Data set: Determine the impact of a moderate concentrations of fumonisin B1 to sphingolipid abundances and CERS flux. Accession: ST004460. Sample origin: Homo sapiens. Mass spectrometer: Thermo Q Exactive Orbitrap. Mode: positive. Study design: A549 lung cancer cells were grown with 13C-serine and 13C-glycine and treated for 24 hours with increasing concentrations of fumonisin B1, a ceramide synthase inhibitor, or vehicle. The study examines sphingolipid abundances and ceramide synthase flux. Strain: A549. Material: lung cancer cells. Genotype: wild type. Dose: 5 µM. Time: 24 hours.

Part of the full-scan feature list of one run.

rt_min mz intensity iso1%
12.37 663.454 4.5e8 47
12.37 762.601 2.0e8 48
12.37 607.392 3.2e7 40
12.37 551.329 8.2e6 43
12.37 495.266 6.3e6 30
12.37 1425.049 3.5e6 100
12.37 1347.883 3.3e6 93
12.37 2005.376 2.1e6 144
12.38 680.480 7.6e7 48
12.38 1342.928 6.4e7 84
12.38 685.436 1.1e7 49
12.38 888.648 6.3e6 54
12.38 820.622 6.1e6 -
12.38 723.512 5.0e6 39
12.38 721.507 2.7e6 40
12.38 1325.901 2.7e6 79
12.38 439.203 2.1e6 24
12.39 794.606 2.2e7 49
12.39 1514.154 5.0e6 92
12.39 794.710 2.9e7 49
12.39 1504.112 7.0e6 99
12.39 787.661 6.6e6 -
12.40 752.560 1.6e8 49
12.40 772.622 4.1e7 49
12.40 611.540 8.7e6 45
12.40 774.541 8.7e6 54
12.40 821.625 2.8e6 36
12.43 838.633 2.3e7 51
12.43 785.654 1.5e7 51
12.43 581.600 1.3e7 37
12.43 599.611 5.7e6 44
12.44 770.571 1.5e7 53
12.44 629.551 3.6e6 51
12.44 1451.065 2.5e6 63
12.45 796.621 2.2e7 50
12.45 788.335 7.9e6 33
12.45 1540.170 4.8e6 108
12.45 805.360 3.6e6 31
12.45 1498.120 3.5e6 98
12.46 1558.174 2.0e6 86
12.48 746.570 1.2e8 50
12.48 1576.227 2.1e7 100
12.48 1534.179 1.1e7 106
12.48 1492.133 5.7e6 93
12.49 788.617 6.1e8 50
12.49 605.551 3.4e7 41
12.49 810.599 3.1e7 47
12.49 826.632 3.0e6 -
12.49 826.573 2.7e6 -
12.50 778.576 9.2e6 53
12.51 796.586 5.4e6 58
12.51 758.606 2.9e6 -
12.52 716.559 3.9e6 36
12.52 770.559 2.2e6 37
12.53 811.669 3.6e7 54
12.54 776.618 4.1e6 55
12.54 584.525 2.5e6 35
12.54 1602.242 2.1e6 88
12.55 822.638 4.8e6 55
12.55 549.488 2.9e6 37
12.55 833.651 2.7e6 -
12.56 772.586 1.5e7 53
12.58 814.633 1.1e8 51
12.58 760.622 4.9e6 42
12.58 631.567 2.7e6 43
12.59 836.615 1.1e7 53
12.61 960.290 1.1e7 33
12.61 977.317 7.6e6 39
12.62 864.649 8.8e6 56
12.62 848.771 6.9e6 58
12.63 754.576 1.8e7 47
12.63 922.787 1.2e7 69
12.63 803.665 6.3e6 56
12.63 773.654 3.5e6 47
12.63 787.670 2.0e6 -
12.68 799.670 1.4e7 50
12.68 704.560 4.2e6 44
12.68 831.687 3.8e6 41
12.68 782.652 2.5e6 54
12.71 798.639 4.2e6 49
12.73 890.665 4.6e6 59
12.78 748.623 1.7e7 50
12.78 565.568 1.5e7 38
12.78 802.633 1.1e7 49
12.78 829.681 6.8e6 47
12.78 587.550 2.4e6 42
12.78 770.605 2.3e6 -
12.79 730.576 3.1e7 47
12.79 758.223 1.8e7 72
12.79 522.598 3.7e6 39
12.79 589.556 2.0e6 43
12.80 840.649 1.3e7 49
12.81 772.623 1.8e7 49
12.81 780.592 8.7e6 49
12.81 794.605 2.1e6 52
12.83 568.536 2.1e7 39
12.83 603.573 1.8e7 39
12.83 608.528 1.0e7 39
12.83 332.321 4.3e6 20
12.83 316.290 2.3e6 20
12.87 828.649 3.5e6 51
12.87 798.602 3.2e6 54
12.90 774.638 2.7e7 47
12.90 809.652 7.9e6 60
12.90 817.680 2.4e6 61
12.91 787.670 6.4e7 58
12.91 819.686 2.7e6 44
12.91 812.690 2.5e6 -
12.92 756.591 2.3e6 50
12.93 866.664 7.3e6 54
12.95 822.741 3.8e7 52
12.95 790.633 9.2e6 47
12.95 844.723 3.9e6 -
12.96 813.686 1.8e8 63
12.96 835.667 1.9e7 62
12.96 848.653 2.5e6 57
12.96 1628.370 2.1e6 92
12.98 845.726 2.1e6 32
13.00 609.631 2.9e7 41
13.00 627.642 1.6e7 40
13.00 649.624 5.9e6 36
13.01 586.541 5.3e6 35
13.02 551.504 7.9e6 35
13.03 591.496 2.5e6 38
13.05 774.602 5.2e6 51
13.06 824.653 2.9e6 52
13.08 816.650 2.3e7 53
13.08 838.631 3.3e6 53
13.15 612.557 1.2e7 42
13.15 617.512 7.1e6 36
13.15 839.701 3.4e6 57
13.15 339.290 2.2e6 20
13.15 800.618 2.1e6 55
13.16 577.520 1.2e7 43
13.17 791.692 6.7e6 38
13.18 790.690 3.1e6 -
13.19 842.664 1.3e7 54
13.21 782.607 2.7e6 55
13.24 817.708 1.6e7 46
13.25 801.686 1.5e7 58
13.26 831.698 1.7e7 47
13.27 655.604 2.2e7 42
13.27 620.567 6.1e6 42
13.28 828.694 1.6e7 60
13.28 810.683 1.1e7 62
13.28 638.576 9.9e6 38
13.28 660.559 8.9e6 44
13.28 850.674 6.9e6 59
13.28 648.630 3.4e6 48
13.28 898.787 4.2e6 61
13.30 827.702 4.1e6 -
13.31 832.242 1.1e7 76
13.32 603.536 2.8e6 41
13.36 892.681 2.5e6 61
13.39 948.803 5.8e6 -
13.39 868.680 4.5e6 52
13.41 949.806 3.8e6 -
13.41 758.607 2.8e6 47
13.45 593.599 9.6e6 40
13.48 814.705 6.1e6 -
13.48 812.699 4.4e6 60
13.48 836.687 3.8e6 -
13.48 796.694 2.8e6 41
13.48 834.681 2.7e6 56
13.50 332.321 5.0e6 21
13.51 631.604 2.6e7 41
13.51 596.567 2.4e7 39
13.51 636.559 1.4e7 40
13.51 344.321 5.0e6 22
13.52 681.619 1.2e7 45
13.52 686.575 5.6e6 45
13.53 664.593 5.1e6 46
13.53 369.352 4.9e6 30
13.54 841.802 2.2e7 57
13.54 508.546 3.5e6 31
13.54 894.695 2.1e6 54
13.55 846.757 2.7e6 51
13.55 568.535 2.1e6 40
13.56 802.670 3.3e6 48
13.59 817.707 1.1e8 47
13.59 815.701 1.0e8 62
13.59 839.689 1.8e7 45
13.60 837.682 1.5e7 64
13.61 787.746 4.2e6 -
13.61 790.695 3.7e6 54
13.63 540.504 3.6e6 -
13.64 785.740 2.9e7 52
13.64 843.723 8.9e6 42
13.64 841.716 8.0e6 59
13.67 637.663 4.3e7 45
13.67 654.667 2.0e6 -
13.68 655.673 2.8e7 45
13.68 677.655 1.3e7 44
13.68 636.657 3.1e6 -
13.69 630.619 4.1e6 59
13.70 632.626 6.6e6 40
13.70 650.636 4.4e6 41
13.70 672.618 2.3e6 42
13.71 648.630 2.5e6 -
13.74 614.573 5.5e6 36
13.74 376.396 3.0e6 -
13.75 579.536 7.1e6 43
13.75 619.528 3.6e6 41
13.78 844.680 7.0e6 50
13.79 874.787 4.3e6 60
13.81 852.803 4.0e6 -
13.85 906.261 6.0e6 84
13.89 853.806 2.3e6 -
13.89 870.697 9.1e6 57
13.89 645.544 2.6e6 43
13.90 640.589 3.9e6 42
13.90 605.552 3.8e6 41
13.92 819.725 4.4e6 45
13.97 650.637 5.7e6 39
13.97 668.648 2.4e6 42
13.97 690.629 2.1e6 39
13.98 648.630 2.6e6 64
14.00 831.724 2.8e6 50
14.02 829.718 2.3e6 58
14.03 896.712 2.3e6 54
14.05 925.807 4.4e6 32
14.10 924.804 6.8e6 -
14.10 920.713 2.6e6 51
14.20 376.396 3.3e6 30
14.20 675.679 2.2e6 48
14.30 673.590 4.8e6 51
14.32 669.638 3.2e6 24
14.35 668.635 6.3e6 -
14.37 536.577 2.7e6 35
14.37 369.352 8.8e6 29
14.44 632.635 8.0e6 65
14.44 1390.978 2.6e6 86
14.44 845.739 2.4e6 48
14.45 634.641 1.7e7 43
14.45 652.652 1.1e7 42
14.45 674.634 6.9e6 40
14.45 650.645 5.0e6 -
14.45 651.649 3.6e6 -
14.45 672.627 3.1e6 -
14.45 673.630 2.2e6 -
14.46 843.733 2.1e6 63
14.47 980.280 3.2e6 98
14.60 565.604 5.2e6 38
14.67 872.712 5.2e6 54
14.67 1416.993 3.3e6 83
14.74 647.459 3.0e6 43
14.75 867.818 1.7e7 56
14.75 898.727 5.5e6 54
14.75 872.773 2.6e6 54
14.89 880.719 2.9e6 60
14.90 1443.009 2.3e6 79
15.01 878.818 1.1e7 59
15.01 825.775 4.4e6 26
15.01 794.724 3.1e6 51
15.05 824.771 7.4e6 -
15.05 868.740 4.3e6 58
15.21 1419.009 7.0e6 89
15.21 1423.964 3.2e6 86
15.21 1054.298 2.3e6 103
15.27 893.834 1.3e7 62
15.46 1445.024 7.6e6 90
15.46 1449.979 3.5e6 88
15.46 1427.998 2.1e6 80
15.53 874.727 2.2e6 49
15.58 950.818 4.2e6 64
15.59 894.756 1.0e7 64
15.59 968.771 4.3e6 63
15.59 820.740 3.4e6 54
15.59 947.881 3.0e6 59
15.74 900.743 3.3e6 56
15.74 1471.040 2.9e6 86
15.89 850.787 1.9e7 59
15.89 925.806 3.0e6 -
15.89 855.742 2.8e6 58
15.94 1421.024 2.9e6 82
15.96 924.803 4.3e6 -
16.05 870.755 2.6e6 60
16.09 994.787 3.9e6 73
16.12 920.771 6.4e6 62
16.15 1451.994 3.0e6 -
16.15 1449.046 2.7e6 -
16.17 905.837 4.3e6 -
16.18 714.619 1.5e7 55
16.18 369.352 7.9e6 28
16.18 1447.039 6.4e6 90
16.18 719.574 4.7e6 55
16.18 1452.998 2.5e6 54
16.22 904.834 6.8e6 -
16.30 813.771 4.2e7 54
16.30 540.504 4.3e6 34
16.31 818.726 6.1e6 56
16.44 1473.055 3.2e6 -
16.46 846.755 2.7e6 -
16.47 1474.059 2.8e6 -
16.51 919.850 8.0e6 61
16.56 970.787 4.8e6 69
16.56 896.771 4.4e6 61
16.60 376.396 4.7e6 28
16.60 652.603 2.5e6 44
16.61 647.647 2.6e6 48
16.72 640.603 2.1e6 -
16.73 876.803 1.7e7 -
16.73 878.809 3.0e6 23
16.73 881.758 2.6e6 58
16.74 926.818 3.1e6 66
16.74 645.559 2.2e6 47
16.76 877.806 1.0e7 -
16.81 1423.040 2.6e6 82
16.83 950.818 5.0e6 67
16.84 369.352 5.5e6 -
16.90 690.619 3.4e6 50
17.04 946.787 2.1e6 -
17.07 882.735 3.0e6 64
17.13 996.803 3.0e6 71
17.36 796.740 4.6e6 54
17.55 716.635 3.2e6 51
17.55 902.818 2.6e6 66
17.55 736.648 2.3e6 -
17.55 922.787 2.0e6 -
17.56 731.693 1.2e7 50
